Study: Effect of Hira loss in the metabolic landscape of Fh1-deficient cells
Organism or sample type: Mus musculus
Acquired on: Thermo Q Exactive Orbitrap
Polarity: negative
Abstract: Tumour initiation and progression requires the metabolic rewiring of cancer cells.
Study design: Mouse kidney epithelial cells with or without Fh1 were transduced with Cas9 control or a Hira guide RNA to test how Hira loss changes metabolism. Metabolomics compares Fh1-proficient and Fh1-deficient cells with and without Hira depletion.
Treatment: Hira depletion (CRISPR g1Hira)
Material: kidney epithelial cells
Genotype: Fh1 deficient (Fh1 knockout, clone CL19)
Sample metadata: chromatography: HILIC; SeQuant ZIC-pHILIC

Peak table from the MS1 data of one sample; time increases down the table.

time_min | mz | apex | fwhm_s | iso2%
4.64 | 167.054 | 1.0e5 | 33 | -
4.64 | 225.025 | 1.0e5 | 12 | -
4.64 | 148.051 | 8.6e4 | 8 | -
4.66 | 121.051 | 4.4e5 | 12 | -
4.66 | 266.064 | 1.3e5 | 15 | -
4.66 | 412.075 | 9.6e4 | 61 | -
4.66 | 219.186 | 8.2e4 | 12 | -
4.68 | 116.929 | 2.0e5 | 109 | -
4.68 | 140.011 | 1.1e5 | 51 | -
4.68 | 125.900 | 9.8e4 | 8 | -
4.70 | 411.091 | 1.4e5 | 108 | -
4.72 | 141.003 | 1.3e5 | 111 | -
4.74 | 79.957 | 9.2e4 | 21 | -
4.76 | 166.061 | 9.0e4 | 29 | -
4.80 | 125.900 | 1.2e5 | 9 | -
4.82 | 138.020 | 8.8e5 | 48 | -
4.84 | 225.056 | 1.7e5 | 32 | -
4.86 | 115.004 | 8.5e5 | 13 | -
4.88 | 414.172 | 6.9e5 | 16 | -
4.88 | 312.973 | 1.8e5 | 96 | -
4.88 | 172.001 | 9.8e4 | 57 | -
4.88 | 392.127 | 9.7e4 | 20 | -
4.88 | 219.186 | 8.4e4 | 23 | -
4.88 | 455.026 | 7.5e4 | 12 | -
4.90 | 377.049 | 7.0e5 | 14 | 8
4.90 | 225.065 | 1.9e5 | 19 | -
4.90 | 429.155 | 9.6e4 | 12 | -
4.90 | 256.094 | 8.9e4 | 25 | -
4.92 | 625.260 | 1.2e5 | 16 | -
4.92 | 640.244 | 7.6e4 | 12 | -
4.92 | 116.051 | 7.4e4 | 18 | -
4.96 | 125.900 | 1.1e5 | 7 | -
4.97 | 137.036 | 1.9e5 | 57 | -
4.97 | 158.029 | 1.1e5 | 25 | -
4.99 | 113.036 | 5.4e5 | 11 | -
5.01 | 222.099 | 9.7e4 | 18 | -
5.03 | 219.187 | 9.3e4 | 19 | -
5.05 | 330.991 | 2.9e5 | 25 | -
5.05 | 125.900 | 1.0e5 | 6 | -
5.07 | 87.045 | 1.0e6 | 129 | -
